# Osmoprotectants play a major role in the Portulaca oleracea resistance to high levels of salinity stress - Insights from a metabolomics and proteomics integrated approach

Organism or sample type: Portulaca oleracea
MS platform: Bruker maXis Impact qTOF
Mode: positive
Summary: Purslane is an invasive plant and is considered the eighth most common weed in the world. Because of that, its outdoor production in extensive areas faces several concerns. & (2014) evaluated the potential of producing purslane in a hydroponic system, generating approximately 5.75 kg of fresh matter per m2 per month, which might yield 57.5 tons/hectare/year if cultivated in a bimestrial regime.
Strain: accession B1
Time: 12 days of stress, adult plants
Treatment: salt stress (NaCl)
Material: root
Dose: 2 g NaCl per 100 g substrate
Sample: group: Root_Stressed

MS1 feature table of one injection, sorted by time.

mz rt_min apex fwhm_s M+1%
468.389 4.61 1.0e3 16 -
810.080 4.61 8.8e2 15 -
642.466 4.61 7.6e2 7 -
549.406 4.61 7.5e2 4 -
797.245 4.61 7.2e2 14 -
955.183 4.62 1.2e3 20 -
805.579 4.63 1.3e3 9 -
868.121 4.64 1.0e3 57 -
855.955 4.64 8.8e2 8 -
1521.971 4.64 7.8e2 17 -
615.495 4.65 1.3e3 6 -
440.872 4.65 9.5e2 5 -
353.267 4.65 8.1e2 7 -
335.258 4.65 8.0e2 7 -
489.808 4.65 8.1e2 9 -
1042.748 4.65 7.8e2 11 -
913.995 4.65 7.5e2 4 -
913.663 4.66 1.0e3 20 -
751.533 4.66 8.1e2 3 -
286.107 4.66 8.0e2 3 -
739.203 4.67 1.1e3 31 -
897.142 4.67 9.9e2 22 83
406.329 4.67 9.6e2 14 -
526.430 4.67 8.4e2 15 -
313.273 4.68 1.1e3 4 -
337.273 4.68 9.7e2 10 -
774.599 4.69 1.3e3 20 -
894.648 4.70 8.5e2 5 -
601.481 4.70 8.1e2 5 -
722.514 4.70 7.8e2 6 -
720.190 4.70 1.3e3 19 -
874.968 4.70 1.0e3 20 -
345.134 4.70 8.6e2 4 -
839.100 4.71 1.1e3 12 -
308.195 4.71 8.4e2 6 -
433.337 4.72 8.4e2 3 -
371.228 4.72 7.0e2 13 -
603.498 4.73 9.3e2 4 -
984.708 4.73 7.8e2 6 -
617.512 4.74 1.3e3 12 -
299.258 4.74 8.1e2 4 -
933.010 4.74 7.6e2 16 -
438.379 4.75 9.3e2 19 -
797.579 4.76 1.1e3 32 -
306.893 4.76 9.3e2 5 -
1071.268 4.76 9.2e2 7 -
758.218 4.76 8.0e2 11 -
739.872 4.76 7.6e2 9 -
360.323 4.76 7.3e2 7 -
867.620 4.77 9.4e2 21 -
925.661 4.78 8.5e2 15 -
983.701 4.78 8.2e2 12 -
719.856 4.79 1.1e3 11 -
894.315 4.79 8.2e2 9 -
661.812 4.79 7.7e2 10 -
455.313 4.79 7.6e2 4 -
810.080 4.79 7.2e2 8 -
378.900 4.80 9.8e2 29 -
601.478 4.80 7.4e2 4 -
486.306 4.80 1.3e3 15 -
1128.808 4.80 9.3e2 7 -
299.873 4.80 8.5e2 26 -
433.335 4.80 8.4e2 4 -
875.304 4.81 9.0e2 14 -
509.848 4.81 8.7e2 9 -
372.885 4.81 7.6e2 2 -
458.268 4.81 7.6e2 4 -
642.468 4.81 7.2e2 6 -
397.346 4.82 1.3e3 10 -
855.287 4.82 7.8e2 5 -
410.350 4.84 1.1e3 9 -
836.608 4.84 8.5e2 17 -
550.628 4.84 7.7e2 8 -
954.683 4.85 9.1e2 26 -
471.797 4.85 7.0e2 7 -
300.929 4.86 9.0e2 7 -
371.228 4.86 8.2e2 9 -
778.566 4.87 1.0e3 33 -
642.802 4.88 1.0e3 9 -
817.261 4.89 1.0e3 8 -
473.829 4.89 9.4e2 18 -
710.525 4.89 8.0e2 4 -
700.508 4.90 9.7e2 15 -
1012.724 4.90 8.8e2 17 -
922.564 4.90 1.1e3 8 -
1041.744 4.90 8.2e2 6 -
286.108 4.90 7.8e2 4 -
874.968 4.91 9.1e2 15 -
295.300 4.91 8.8e2 17 -
777.898 4.91 8.5e2 10 -
926.163 4.92 1.1e3 21 -
719.855 4.92 9.9e2 13 -
468.390 4.92 9.3e2 10 -
360.323 4.92 8.9e2 8 -
662.147 4.92 8.8e2 13 -
1100.290 4.93 9.8e2 21 -
936.531 4.93 9.7e2 12 -
1013.226 4.93 9.6e2 7 -
952.692 4.93 8.9e2 10 -
406.330 4.95 8.8e2 28 -
739.871 4.95 8.2e2 10 -
855.621 4.95 1.0e3 54 -
868.123 4.96 1.2e3 9 -
838.598 4.96 9.4e2 15 -
762.306 4.97 1.1e3 3 -
438.379 4.97 1.1e3 7 -
869.556 4.98 8.9e2 8 -
751.537 4.98 8.1e2 16 -
433.333 4.98 7.6e2 5 -
681.161 4.98 7.3e2 28 -
517.425 4.98 7.2e2 4 -
762.904 4.99 1.2e3 5 -
904.534 4.99 9.7e2 8 80
300.894 4.99 8.8e2 5 -
988.545 4.99 8.6e2 10 -
925.661 5.00 1.0e3 27 -
315.155 5.00 1.0e3 9 -
937.535 5.00 9.0e2 7 -
693.496 5.00 7.2e2 7 -
874.635 5.00 7.4e2 3 -
763.300 5.01 1.3e3 11 -
914.538 5.01 9.4e2 6 -
759.567 5.01 7.7e2 2 -
855.283 5.01 7.1e2 5 -
523.864 5.02 1.1e3 53 -
682.635 5.02 1.0e3 12 -
810.079 5.02 9.7e2 21 -
308.194 5.02 9.5e2 18 -
495.833 5.02 8.7e2 13 -
983.704 5.02 8.1e2 13 -
345.135 5.03 1.1e3 13 -
324.152 5.03 1.0e3 34 -
839.103 5.03 9.2e2 11 -
435.359 5.04 1.1e3 15 -
782.569 5.04 7.2e2 4 -
451.354 5.05 1.3e3 13 -
423.359 5.05 1.2e3 9 -
313.273 5.05 7.2e2 6 -
698.630 5.05 1.1e3 9 -
401.370 5.05 1.0e3 11 -
817.261 5.05 8.0e2 11 -
1041.746 5.06 8.9e2 3 -
720.611 5.06 8.6e2 5 -
359.317 5.06 8.0e2 11 -
396.371 5.07 1.0e3 6 -
286.107 5.07 9.6e2 7 -
869.679 5.08 1.2e3 12 -
739.537 5.08 1.2e3 94 -
1002.643 5.08 1.1e3 10 -
353.267 5.08 1.1e3 68 -
451.322 5.08 9.0e2 3 -
664.459 5.09 8.1e2 5 -
371.227 5.09 7.3e2 7 -
797.913 5.10 1.0e3 31 -
751.536 5.10 9.6e2 18 -
664.467 5.10 9.3e2 4 -
1012.723 5.10 1.2e3 7 -
452.394 5.10 7.1e2 10 -
461.363 5.11 9.8e2 25 -
701.177 5.11 7.7e2 9 -
855.285 5.12 1.1e3 3 -
835.938 5.12 9.2e2 4 -
797.245 5.13 9.2e2 18 -
843.697 5.13 8.0e2 3 -
371.227 5.13 7.3e2 7 -
368.426 5.13 7.2e2 5 -
1071.267 5.13 7.1e2 6 -
935.747 5.14 9.4e2 4 -
874.633 5.14 7.5e2 4 -
440.873 5.15 7.4e2 5 -
720.527 5.15 1.1e3 5 -
469.462 5.15 9.2e2 9 -
431.242 5.15 8.4e2 4 -
290.183 5.15 7.1e2 6 -
894.650 5.16 7.3e2 12 -
360.324 5.16 7.3e2 4 -
341.305 5.17 8.6e2 8 -
1071.774 5.17 8.2e2 20 -
397.272 5.17 8.0e2 3 -
905.735 5.17 7.1e2 4 -
430.913 5.18 1.2e3 14 -
1042.247 5.18 8.9e2 9 -
297.878 5.19 1.0e3 22 -
308.193 5.19 1.0e3 6 -
781.058 5.19 9.2e2 11 71
489.808 5.20 8.0e2 5 -
926.163 5.20 1.1e3 50 -
661.815 5.20 1.1e3 15 -
983.702 5.21 1.2e3 17 -
1042.752 5.21 7.5e2 7 -
720.190 5.22 1.2e3 45 -
482.405 5.22 1.1e3 130 -
693.495 5.22 9.4e2 6 -
998.786 5.23 1.1e3 9 -
315.156 5.23 1.0e3 7 -
662.148 5.25 8.2e2 13 -
1027.793 5.25 9.6e2 3 -
975.801 5.25 8.9e2 5 -
915.667 5.25 7.4e2 4 -
1041.750 5.25 7.2e2 19 -
777.897 5.26 1.0e3 74 -
722.516 5.26 7.1e2 4 -
933.343 5.27 8.3e2 15 -
1222.990 5.27 8.2e2 3 -
433.337 5.27 8.0e2 5 -
675.246 5.27 7.3e2 5 -
540.410 5.28 1.4e3 12 -
519.435 5.28 9.6e2 8 -
739.202 5.28 8.4e2 23 -
431.240 5.29 1.1e3 6 -
1013.226 5.29 1.0e3 16 -
955.182 5.29 9.2e2 36 69
797.244 5.29 8.9e2 8 -
316.871 5.29 8.0e2 7 -
817.261 5.30 1.2e3 17 -
700.507 5.30 9.8e2 36 -
553.364 5.30 9.8e2 9 -
838.599 5.30 9.6e2 10 -
984.203 5.30 9.0e2 16 -
555.380 5.30 9.0e2 10 -
835.939 5.30 8.8e2 26 -
512.415 5.30 7.2e2 10 -
780.556 5.30 9.6e2 12 -
388.254 5.32 1.1e3 21 -
486.306 5.32 1.0e3 4 -
550.629 5.32 9.2e2 6 -
1100.290 5.32 8.8e2 3 -
836.608 5.33 8.5e2 17 -
778.566 5.34 9.6e2 32 -
1161.883 5.34 7.7e2 5 -
338.277 5.35 1.1e3 10 -
816.593 5.35 1.1e3 23 -
781.057 5.35 9.4e2 7 -
382.301 5.35 7.4e2 4 -
634.474 5.35 1.1e3 10 -
1070.767 5.35 9.2e2 14 -
594.516 5.35 9.0e2 5 -
867.620 5.35 8.4e2 15 -
1128.801 5.35 7.4e2 4 -
593.514 5.37 1.4e3 11 -
855.619 5.37 1.3e3 10 -
797.244 5.37 8.4e2 12 -
972.037 5.37 7.4e2 7 -
838.599 5.38 8.8e2 6 -
1042.246 5.38 7.8e2 3 -
874.635 5.38 7.3e2 6 -
495.832 5.39 1.2e3 12 -
1012.723 5.39 1.2e3 10 -
1071.265 5.39 7.8e2 7 -
662.146 5.39 7.1e2 7 -
664.466 5.40 1.0e3 31 -
468.390 5.40 1.1e3 36 -
797.914 5.40 9.7e2 56 -
720.525 5.40 9.2e2 9 -
294.878 5.41 7.8e2 8 -
433.332 5.42 8.0e2 12 -
913.997 5.42 7.7e2 7 -
797.579 5.43 1.4e3 29 -
430.912 5.43 1.4e3 21 -
868.120 5.43 8.5e2 6 -
436.278 5.44 1.3e3 37 -
360.322 5.44 8.4e2 14 -
331.924 5.44 7.1e2 5 -
359.316 5.45 1.4e3 13 -
324.152 5.45 1.1e3 54 -
327.078 5.45 8.6e2 5 -
509.848 5.45 7.2e2 5 -
1012.724 5.46 9.2e2 10 -
661.812 5.46 9.0e2 8 77
511.474 5.46 7.9e2 3 -
345.134 5.47 1.1e3 23 -
432.420 5.47 1.0e3 9 -
855.285 5.47 8.3e2 13 -
315.156 5.47 8.2e2 6 -
851.761 5.48 9.2e2 5 -
367.114 5.48 8.9e2 13 -
438.379 5.49 1.3e3 19 -
642.800 5.49 1.1e3 15 -
744.672 5.49 9.6e2 8 -
766.654 5.49 8.6e2 5 -
752.039 5.49 8.6e2 5 -
550.629 5.49 7.1e2 6 -
436.363 5.50 1.3e3 13 -
952.356 5.50 1.0e3 4 -
933.010 5.50 9.7e2 31 -
722.627 5.50 1.4e3 12 -
453.346 5.50 9.4e2 13 -
1042.248 5.50 8.1e2 6 -
893.980 5.50 8.0e2 14 -
306.894 5.50 7.6e2 17 -
471.795 5.51 1.0e3 16 -
875.302 5.51 9.8e2 22 -
952.689 5.51 8.3e2 11 -
739.201 5.51 8.0e2 3 -
739.871 5.52 1.3e3 24 -
984.705 5.52 8.4e2 5 -
308.194 5.52 8.1e2 7 -
506.852 5.52 7.0e2 10 -
415.386 5.53 1.2e3 11 -
406.330 5.53 8.8e2 14 -
461.363 5.54 1.2e3 37 -
452.338 5.54 1.1e3 12 -
300.895 5.54 9.6e2 12 -
723.628 5.54 9.2e2 12 -
846.702 5.55 1.3e3 12 -
701.647 5.55 1.0e3 12 -
286.107 5.55 7.6e2 4 -
815.636 5.56 1.1e3 6 -
486.305 5.56 9.5e2 7 -
738.600 5.56 9.2e2 6 -
299.258 5.56 8.4e2 2 -
814.633 5.57 1.0e3 26 -
549.406 5.59 1.0e3 47 -
654.333 5.59 7.7e2 4 -
758.220 5.60 9.0e2 35 -
397.271 5.60 9.2e2 9 -
778.566 5.61 9.2e2 17 -
809.577 5.61 8.7e2 5 -
847.707 5.61 7.7e2 8 -
295.300 5.62 7.6e2 3 -
360.323 5.62 7.2e2 4 -
362.869 5.63 1.0e3 3 -
368.425 5.63 9.8e2 10 -
509.848 5.64 7.4e2 15 -
441.409 5.65 1.4e3 11 -
868.684 5.65 1.3e3 15 66
455.313 5.65 7.8e2 3 -
1042.748 5.65 7.6e2 3 -
971.705 5.65 1.0e3 13 -
1013.226 5.65 9.9e2 30 -
984.206 5.65 9.5e2 15 -
315.156 5.65 9.3e2 21 -
623.033 5.65 7.8e2 4 -
300.930 5.66 9.0e2 9 -
423.398 5.67 1.3e3 11 -
378.900 5.67 1.2e3 30 -
430.909 5.67 1.1e3 3 -
874.634 5.67 1.1e3 10 -
718.777 5.67 7.2e2 4 -
836.609 5.68 1.4e3 34 -
896.644 5.68 1.3e3 45 54
433.333 5.68 8.4e2 7 -
424.362 5.68 8.2e2 6 -
675.249 5.68 7.4e2 5 -
913.664 5.69 1.1e3 45 -
739.203 5.69 1.0e3 11 -
354.283 5.69 9.8e2 12 -
1012.725 5.69 7.6e2 5 -
835.941 5.70 1.1e3 6 -
431.243 5.70 1.1e3 10 -
817.261 5.70 9.8e2 40 -
483.513 5.70 8.0e2 9 -
327.078 5.70 7.8e2 6 -
859.706 5.70 1.4e3 12 -
299.872 5.70 8.8e2 9 -
371.227 5.71 9.8e2 11 -
933.344 5.71 8.4e2 4 -
719.856 5.72 1.3e3 57 -
1042.245 5.73 8.7e2 15 -
308.194 5.73 7.8e2 9 -
855.954 5.74 1.2e3 10 -
1071.266 5.74 9.2e2 8 -
751.535 5.74 8.4e2 10 -
661.813 5.75 1.0e3 16 -
415.271 5.75 7.2e2 3 -
489.806 5.75 1.1e3 3 -
453.785 5.75 1.0e3 5 -
512.415 5.75 7.5e2 4 -
388.254 5.76 1.0e3 62 -
430.912 5.76 8.3e2 5 -
838.598 5.76 7.8e2 4 -
810.079 5.77 9.4e2 14 -
681.160 5.77 9.2e2 5 -
664.462 5.77 9.1e2 12 -
897.141 5.78 1.2e3 56 -
299.873 5.78 8.5e2 15 -
1222.991 5.78 8.3e2 10 -
955.184 5.78 8.0e2 7 -
971.704 5.78 7.8e2 9 -
438.380 5.78 7.6e2 2 -
657.486 5.79 1.2e3 10 -
482.405 5.79 1.2e3 17 -
300.894 5.79 1.0e3 4 -
306.895 5.79 8.8e2 13 -
297.242 5.79 8.5e2 11 -
468.387 5.79 7.8e2 3 -
952.692 5.80 9.5e2 23 -
684.202 5.80 7.3e2 17 -
1099.784 5.80 8.2e2 6 -
566.570 5.81 1.2e3 9 -
397.271 5.81 7.8e2 4 -
336.929 5.82 1.0e3 13 -
300.930 5.82 1.0e3 6 -
913.327 5.82 7.4e2 9 -
489.807 5.83 9.4e2 5 -
490.859 5.83 7.7e2 6 -
700.842 5.84 1.3e3 10 -
1521.971 5.84 1.0e3 15 -
550.629 5.84 9.7e2 14 -
855.285 5.84 8.7e2 15 -
